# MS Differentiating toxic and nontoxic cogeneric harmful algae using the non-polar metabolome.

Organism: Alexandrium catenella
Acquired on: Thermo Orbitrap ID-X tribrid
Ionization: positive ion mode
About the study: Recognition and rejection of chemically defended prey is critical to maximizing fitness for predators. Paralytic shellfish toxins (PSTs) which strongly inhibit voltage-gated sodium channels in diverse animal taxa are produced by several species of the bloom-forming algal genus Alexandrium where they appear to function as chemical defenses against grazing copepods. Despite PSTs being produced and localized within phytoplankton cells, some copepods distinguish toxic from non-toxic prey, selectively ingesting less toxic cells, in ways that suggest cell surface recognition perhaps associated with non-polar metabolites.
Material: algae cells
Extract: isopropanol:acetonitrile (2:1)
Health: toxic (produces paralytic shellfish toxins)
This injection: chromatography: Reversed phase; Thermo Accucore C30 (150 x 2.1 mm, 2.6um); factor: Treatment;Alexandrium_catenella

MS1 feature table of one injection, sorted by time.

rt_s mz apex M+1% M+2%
407 1828.375 1.6e6 - -
407 856.702 1.5e6 - -
407 1385.047 1.4e6 87 44
407 1120.801 9.2e5 73 -
407 714.603 8.8e5 45 -
407 844.645 8.2e5 - -
407 1827.372 8.1e5 - -
407 960.729 8.0e5 78 -
407 840.671 6.5e5 - -
407 1030.807 6.1e5 80 -
407 942.739 5.9e5 - -
407 372.319 5.8e5 - -
407 1804.265 5.0e5 - -
407 654.567 4.2e5 - -
407 906.740 2.3e6 65 -
407 1797.303 2.0e6 130 97
407 937.691 1.4e6 - -
407 880.724 1.3e6 64 -
407 924.766 6.9e5 71 -
407 829.675 5.1e5 - -
407 940.828 4.9e5 - -
407 830.686 4.5e5 - -
408 988.739 4.4e6 61 25
408 854.687 2.6e6 45 -
408 915.748 2.0e6 - -
408 1852.274 1.7e6 119 102
408 1332.913 1.6e6 73 40
408 876.729 1.5e6 - -
408 766.656 1.4e6 39 -
408 944.754 1.4e6 43 -
408 973.703 1.3e6 55 -
408 1216.932 1.0e6 81 -
408 874.713 9.8e5 75 -
408 969.759 9.2e5 64 -
408 958.691 8.7e5 - -
408 647.459 7.0e5 - -
408 740.640 6.7e5 - -
408 924.631 5.4e5 - -
408 1003.836 4.5e5 - -
408 1014.834 4.3e5 - -
408 920.677 2.4e6 76 -
408 508.545 2.0e6 40 -
408 978.754 1.9e6 89 -
408 924.730 1.9e6 57 -
408 919.744 1.5e6 - -
408 992.770 8.8e5 86 -
408 953.605 8.2e5 - -
408 1193.935 8.1e5 - -
408 1823.320 6.5e5 - -
408 1005.620 4.7e5 - -
408 985.704 4.5e5 - -
409 854.744 2.3e6 49 -
409 914.746 1.8e6 - -
409 173.448 1.5e6 - -
409 856.703 1.4e6 69 23
409 975.727 1.3e6 - -
409 954.776 1.2e6 - -
409 974.723 1.0e6 - -
409 988.818 9.7e5 58 -
409 898.714 7.6e5 75 -
409 907.722 6.7e5 - -
409 974.744 3.2e6 75 21
409 887.568 3.1e6 74 -
409 1285.016 1.5e6 101 -
409 996.822 9.8e5 68 -
409 964.760 8.7e5 - -
409 890.745 8.4e5 - -
409 1015.779 8.3e5 - -
409 860.633 6.9e5 124 -
409 987.769 5.3e5 - -
409 848.697 5.0e5 - -
410 950.744 4.4e6 58 23
410 1020.789 2.5e6 72 -
410 976.760 2.2e6 82 -
410 995.774 2.2e6 - -
410 1064.849 1.9e6 69 -
410 931.700 1.2e6 - -
410 1149.758 1.1e6 83 -
410 1079.868 9.4e5 35 -
410 1387.084 8.7e5 89 -
410 1078.865 8.3e5 - -
410 1008.765 8.2e5 89 -
410 917.579 7.1e5 93 -
410 954.609 6.4e5 - -
410 1104.880 6.4e5 71 -
410 955.700 6.1e5 - -
410 1021.825 5.3e5 - -
410 830.688 4.7e5 - -
410 979.700 4.3e5 95 -
410 860.734 4.1e5 - -
410 614.572 4.4e6 38 7
410 1044.771 4.2e6 62 25
410 619.527 1.8e6 39 -
410 958.749 1.7e6 72 33
410 1216.065 1.3e6 102 -
410 1535.174 7.9e5 - -
410 1627.116 7.6e5 92 -
410 579.535 7.2e5 - -
410 764.640 7.0e5 50 -
410 794.666 4.0e5 - -
410 1218.366 3.8e5 75 101
411 537.572 2.6e6 45 -
411 1007.289 1.6e6 91 62
411 860.698 1.2e6 73 18
411 1090.864 1.2e6 69 -
411 834.682 1.0e6 53 -
411 1070.838 1.0e6 74 -
411 1084.854 6.2e5 87 -
411 1211.110 5.1e5 101 -
411 918.776 4.6e5 - -
411 954.755 2.8e6 87 22
411 624.677 2.2e6 45 -
411 1005.716 2.1e6 62 35
411 968.771 1.7e6 77 -
411 910.748 1.5e6 61 -
411 796.703 1.4e6 44 -
411 889.632 1.4e6 - -
411 870.661 1.3e6 - -
411 638.692 1.2e6 40 -
411 896.677 1.1e6 62 -
411 640.588 1.0e6 - -
411 1214.974 1.0e6 94 -
411 913.712 9.8e5 - -
411 1032.734 9.4e5 - -
411 838.713 8.6e5 73 -
411 1031.731 7.9e5 - -
411 828.672 7.7e5 - -
411 944.791 7.1e5 46 -
411 904.761 7.1e5 - -
411 930.776 6.8e5 69 -
411 770.687 4.2e5 - -
412 1176.901 2.7e6 81 48
412 1196.833 1.1e6 63 -
413 922.692 1.1e6 70 -
413 1178.866 4.3e5 - -
413 859.658 1.8e6 59 22
413 1755.262 1.7e6 59 -
413 1851.350 1.3e6 120 68
413 946.692 1.3e6 82 -
413 1613.100 1.3e6 82 31
413 1147.821 1.2e6 - -
413 960.765 7.4e5 78 42
413 881.684 7.0e5 - -
413 844.645 5.0e5 - -
413 845.648 4.9e5 - -
414 888.708 4.2e6 69 24
414 994.771 3.9e6 - -
414 1749.303 3.8e6 136 96
414 850.713 2.3e6 50 -
414 820.646 1.7e6 41 -
414 991.758 1.4e6 - -
414 541.425 1.0e6 56 -
414 1754.258 9.5e5 - -
414 946.807 8.8e5 - -
414 853.574 8.1e5 79 -
414 996.777 8.0e5 - -
414 890.687 7.0e5 - -
414 868.702 4.7e5 - -
414 876.729 3.7e6 60 -
414 1652.212 2.6e6 126 58
414 1010.781 2.1e6 65 31
414 929.742 1.9e6 48 -
414 890.745 1.9e6 86 -
414 914.745 1.7e6 49 -
414 928.739 1.6e6 - -
414 842.687 1.4e6 83 -
414 1096.802 1.3e6 59 -
414 1413.079 1.2e6 88 -
414 929.758 1.2e6 - -
414 942.755 1.1e6 91 -
414 874.692 1.1e6 83 -
414 1371.032 1.0e6 78 38
414 874.675 7.7e5 - -
414 896.792 7.6e5 - -
414 960.823 7.6e5 76 -
414 1364.066 7.4e5 - -
414 974.838 5.5e5 - -
414 1022.754 5.4e5 - -
414 1706.165 5.3e5 - -
414 831.669 5.1e5 - -
414 1052.791 4.7e5 - -
414 1363.063 4.6e5 - -
414 751.562 4.0e5 - -
414 943.739 3.9e5 - -
415 908.734 4.3e6 68 -
415 1166.865 1.8e6 92 42
415 1673.272 8.7e5 - -
415 1675.278 7.5e5 - -
415 971.811 5.8e5 - -
415 905.588 4.8e5 70 -
415 765.578 4.6e5 - -
415 984.765 4.6e6 72 27
415 1172.906 1.3e6 77 38
415 978.812 1.1e6 61 -
415 863.616 7.9e5 68 -
415 808.645 6.3e5 69 -
415 954.718 5.9e5 83 -
415 1053.795 5.5e5 - -
415 1070.766 4.9e5 65 -
415 680.480 4.4e5 - -
